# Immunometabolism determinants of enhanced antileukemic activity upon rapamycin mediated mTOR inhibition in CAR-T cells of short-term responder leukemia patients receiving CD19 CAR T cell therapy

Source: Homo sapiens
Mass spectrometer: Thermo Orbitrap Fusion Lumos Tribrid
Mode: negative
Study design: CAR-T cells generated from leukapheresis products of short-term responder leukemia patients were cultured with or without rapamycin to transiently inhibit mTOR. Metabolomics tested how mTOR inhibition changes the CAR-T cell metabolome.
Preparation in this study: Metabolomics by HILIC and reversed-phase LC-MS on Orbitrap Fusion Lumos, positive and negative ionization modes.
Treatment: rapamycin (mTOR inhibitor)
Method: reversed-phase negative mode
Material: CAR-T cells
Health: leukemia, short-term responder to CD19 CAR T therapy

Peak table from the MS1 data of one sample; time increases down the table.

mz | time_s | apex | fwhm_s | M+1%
627.0289 | 909 | 1.9e5 | 9 | -
560.9987 | 909 | 1.8e5 | 5 | -
146.9386 | 909 | 1.8e5 | 7 | -
518.9896 | 909 | 1.8e5 | 6 | -
388.9861 | 909 | 1.8e5 | 28 | -
453.3589 | 910 | 2.2e5 | 4 | -
465.0548 | 910 | 1.8e5 | 10 | -
613.0117 | 910 | 1.6e5 | 5 | -
239.0597 | 911 | 5.9e5 | 7 | -
768.5525 | 911 | 3.2e5 | 61 | -
269.0218 | 912 | 1.7e5 | 6 | -
165.0409 | 913 | 6.8e5 | 8 | -
149.0096 | 913 | 3.0e5 | 8 | -
526.9959 | 913 | 2.1e5 | 8 | -
414.9844 | 913 | 1.6e5 | 5 | -
729.1785 | 913 | 4.0e5 | 8 | 67
551.0146 | 914 | 1.8e5 | 4 | -
743.0330 | 914 | 1.6e5 | 5 | -
313.0787 | 914 | 2.0e5 | 5 | -
613.0314 | 914 | 1.9e5 | 4 | -
573.0374 | 914 | 1.7e5 | 4 | -
391.1975 | 914 | 1.7e5 | 6 | -
575.0347 | 915 | 1.9e5 | 7 | -
271.1186 | 915 | 1.9e5 | 24 | -
426.9834 | 915 | 1.8e5 | 5 | -
355.2854 | 916 | 2.1e5 | 3 | -
388.9864 | 916 | 2.0e5 | 4 | -
647.0515 | 916 | 2.5e5 | 7 | -
597.0556 | 916 | 2.4e5 | 11 | -
757.0479 | 916 | 1.9e5 | 8 | -
553.0311 | 916 | 1.8e5 | 9 | -
591.0089 | 916 | 1.7e5 | 4 | -
579.0084 | 917 | 2.0e5 | 14 | -
341.0228 | 917 | 1.6e5 | 3 | -
241.1082 | 917 | 2.1e5 | 13 | -
317.1608 | 917 | 2.0e5 | 59 | -
224.9981 | 918 | 1.9e5 | 6 | -
441.0367 | 918 | 2.0e5 | 16 | -
409.3327 | 919 | 5.5e5 | 6 | -
381.0354 | 919 | 1.7e5 | 2 | -
306.9826 | 919 | 1.9e5 | 15 | -
411.3483 | 920 | 2.4e5 | 4 | -
625.0500 | 920 | 2.3e5 | 16 | -
525.0372 | 920 | 2.0e5 | 5 | -
515.0335 | 921 | 1.8e5 | 6 | -
397.3324 | 921 | 2.9e5 | 13 | -
315.1450 | 922 | 1.9e5 | 10 | -
503.0344 | 922 | 1.9e5 | 5 | -
587.0359 | 922 | 1.9e5 | 4 | -
729.0536 | 922 | 1.8e5 | 4 | -
262.9760 | 923 | 4.4e5 | 39 | -
243.0060 | 923 | 2.4e5 | 31 | -
593.0249 | 923 | 1.8e5 | 6 | -
136.8917 | 923 | 1.7e5 | 4 | -
484.9864 | 923 | 1.6e5 | 5 | -
639.0288 | 923 | 2.2e5 | 16 | -
613.0125 | 923 | 1.8e5 | 7 | -
877.2157 | 924 | 1.9e5 | 7 | -
697.0121 | 924 | 1.7e5 | 3 | -
581.0057 | 924 | 2.7e5 | 16 | -
605.0265 | 924 | 2.5e5 | 5 | -
609.0181 | 924 | 2.1e5 | 3 | -
185.0030 | 925 | 2.4e5 | 16 | -
649.0328 | 926 | 2.3e5 | 4 | -
165.0409 | 926 | 2.2e5 | 9 | -
116.9957 | 926 | 2.2e5 | 6 | -
285.2071 | 927 | 2.9e5 | 17 | -
183.9919 | 927 | 4.5e5 | 125 | -
525.0557 | 927 | 2.2e5 | 14 | -
165.0193 | 927 | 2.1e5 | 10 | -
601.0303 | 928 | 5.5e5 | 72 | -
743.0333 | 928 | 2.2e5 | 12 | -
273.0980 | 928 | 2.0e5 | 8 | -
878.2170 | 929 | 2.1e5 | 3 | -
306.9825 | 929 | 2.0e5 | 9 | -
114.9341 | 929 | 7.0e5 | 170 | -
166.9935 | 929 | 3.3e5 | 152 | -
187.0976 | 929 | 2.2e5 | 24 | -
421.0299 | 930 | 2.6e5 | 35 | -
603.0090 | 930 | 2.3e5 | 12 | -
327.0252 | 930 | 2.2e5 | 8 | -
341.0224 | 930 | 2.1e5 | 11 | -
343.1401 | 930 | 1.9e5 | 7 | -
744.5532 | 930 | 1.8e5 | 6 | -
742.5396 | 931 | 6.2e5 | 58 | -
518.9895 | 931 | 2.1e5 | 8 | -
467.3744 | 931 | 3.6e5 | 9 | -
388.9863 | 931 | 2.6e5 | 19 | -
679.0570 | 931 | 2.3e5 | 14 | -
583.0395 | 933 | 4.9e5 | 121 | -
553.0316 | 933 | 2.0e5 | 7 | -
693.0362 | 934 | 3.6e5 | 85 | -
551.0150 | 934 | 2.1e5 | 4 | -
259.1186 | 934 | 3.2e5 | 114 | -
743.5428 | 934 | 3.0e5 | 54 | -
579.0085 | 934 | 2.6e5 | 7 | -
271.2277 | 934 | 2.2e5 | 5 | -
287.0323 | 934 | 2.1e5 | 5 | -
599.0147 | 935 | 2.3e5 | 20 | -
116.9957 | 935 | 2.3e5 | 9 | -
243.1602 | 935 | 2.3e5 | 84 | -
132.9915 | 935 | 2.6e5 | 107 | -
613.0312 | 935 | 2.2e5 | 4 | -
507.4780 | 936 | 5.8e5 | 12 | -
285.0165 | 936 | 2.9e5 | 93 | -
571.0217 | 936 | 2.6e5 | 35 | -
503.0341 | 936 | 2.6e5 | 12 | -
525.0371 | 936 | 2.4e5 | 12 | -
423.0274 | 936 | 2.3e5 | 25 | -
515.0334 | 936 | 2.2e5 | 7 | -
118.9268 | 937 | 3.7e5 | 30 | -
317.0231 | 937 | 2.6e5 | 9 | -
389.0226 | 938 | 3.5e5 | 106 | -
427.0402 | 938 | 2.5e5 | 23 | -
171.0074 | 938 | 2.3e5 | 39 | -
508.4817 | 938 | 2.1e5 | 5 | -
531.0470 | 938 | 2.1e5 | 5 | -
157.0507 | 939 | 4.2e5 | 130 | -
145.0506 | 939 | 3.0e5 | 146 | -
701.0232 | 939 | 2.8e5 | 18 | -
775.0381 | 939 | 2.4e5 | 5 | -
484.9865 | 939 | 2.0e5 | 9 | -
164.9969 | 939 | 2.5e5 | 100 | -
245.1030 | 940 | 3.4e5 | 102 | -
143.0714 | 940 | 3.2e5 | 142 | -
395.0332 | 940 | 2.9e5 | 67 | -
212.9977 | 940 | 2.8e5 | 90 | -
224.9979 | 940 | 2.7e5 | 11 | -
201.0769 | 940 | 2.6e5 | 106 | -
605.0262 | 940 | 2.3e5 | 13 | -
541.0505 | 940 | 2.3e5 | 22 | -
505.0315 | 941 | 3.6e5 | 110 | -
439.3794 | 941 | 3.4e5 | 6 | -
466.4347 | 941 | 3.1e5 | 4 | -
363.0265 | 941 | 3.0e5 | 121 | -
369.1932 | 941 | 2.9e5 | 65 | -
375.0262 | 941 | 2.6e5 | 78 | -
277.0097 | 941 | 2.5e5 | 52 | -
575.0532 | 941 | 2.4e5 | 23 | -
257.1031 | 941 | 2.2e5 | 27 | -
241.1081 | 941 | 1.9e5 | 6 | -
455.3745 | 941 | 4.9e5 | 9 | -
118.9267 | 941 | 4.8e5 | 3 | -
136.8917 | 941 | 4.8e5 | 6 | -
540.9925 | 941 | 2.6e5 | 25 | -
165.0193 | 941 | 2.6e5 | 14 | -
134.8652 | 941 | 2.6e5 | 28 | -
455.0341 | 941 | 2.4e5 | 10 | -
173.0819 | 941 | 2.3e5 | 60 | -
597.0555 | 941 | 2.0e5 | 8 | -
132.8678 | 942 | 4.1e5 | 69 | -
215.0924 | 942 | 4.0e5 | 112 | -
613.0124 | 942 | 2.3e5 | 22 | -
266.1512 | 942 | 2.3e5 | 24 | -
159.0663 | 942 | 6.6e5 | 150 | -
525.0371 | 942 | 2.7e5 | 17 | -
537.0381 | 942 | 2.6e5 | 24 | -
697.0113 | 942 | 2.6e5 | 8 | -
575.0346 | 942 | 2.3e5 | 16 | -
599.0353 | 943 | 2.3e5 | 8 | -
341.0222 | 943 | 2.1e5 | 5 | -
299.2593 | 945 | 3.4e5 | 4 | -
437.3637 | 945 | 2.8e5 | 7 | -
541.0506 | 945 | 2.2e5 | 9 | -
313.0787 | 945 | 2.9e5 | 3 | -
639.0285 | 945 | 2.1e5 | 6 | -
165.0409 | 946 | 2.6e5 | 15 | -
285.2070 | 946 | 2.0e5 | 8 | -
404.9807 | 946 | 1.9e5 | 13 | -
300.9389 | 947 | 5.6e5 | 19 | -
188.9980 | 947 | 4.3e5 | 119 | -
609.0175 | 947 | 3.1e5 | 6 | -
509.4571 | 947 | 2.6e5 | 3 | -
277.0098 | 947 | 2.5e5 | 13 | -
575.0532 | 947 | 2.3e5 | 17 | -
134.8652 | 947 | 2.3e5 | 5 | -
423.0274 | 947 | 2.3e5 | 6 | -
275.0124 | 947 | 2.2e5 | 3 | -
553.0315 | 947 | 2.1e5 | 10 | -
425.3641 | 947 | 4.5e5 | 6 | -
253.0103 | 947 | 2.9e5 | 97 | -
625.0122 | 947 | 2.3e5 | 4 | -
701.0228 | 948 | 2.8e5 | 38 | -
131.0350 | 949 | 4.2e5 | 120 | -
173.0031 | 949 | 3.6e5 | 111 | -
159.0074 | 949 | 3.5e5 | 79 | -
589.0122 | 949 | 2.1e5 | 6 | -
504.9929 | 949 | 2.0e5 | 9 | -
118.9269 | 949 | 3.7e5 | 52 | -
197.0031 | 949 | 3.3e5 | 120 | -
265.0103 | 949 | 3.2e5 | 119 | -
573.0376 | 949 | 2.0e5 | 2 | -
309.0162 | 950 | 2.7e5 | 16 | -
665.0060 | 950 | 2.3e5 | 7 | -
116.9957 | 950 | 2.0e5 | 12 | -
319.0388 | 950 | 2.0e5 | 7 | -
649.0321 | 950 | 2.0e5 | 4 | -
537.0380 | 951 | 1.9e5 | 6 | -
597.0560 | 952 | 2.4e5 | 8 | -
593.0440 | 952 | 3.8e5 | 73 | -
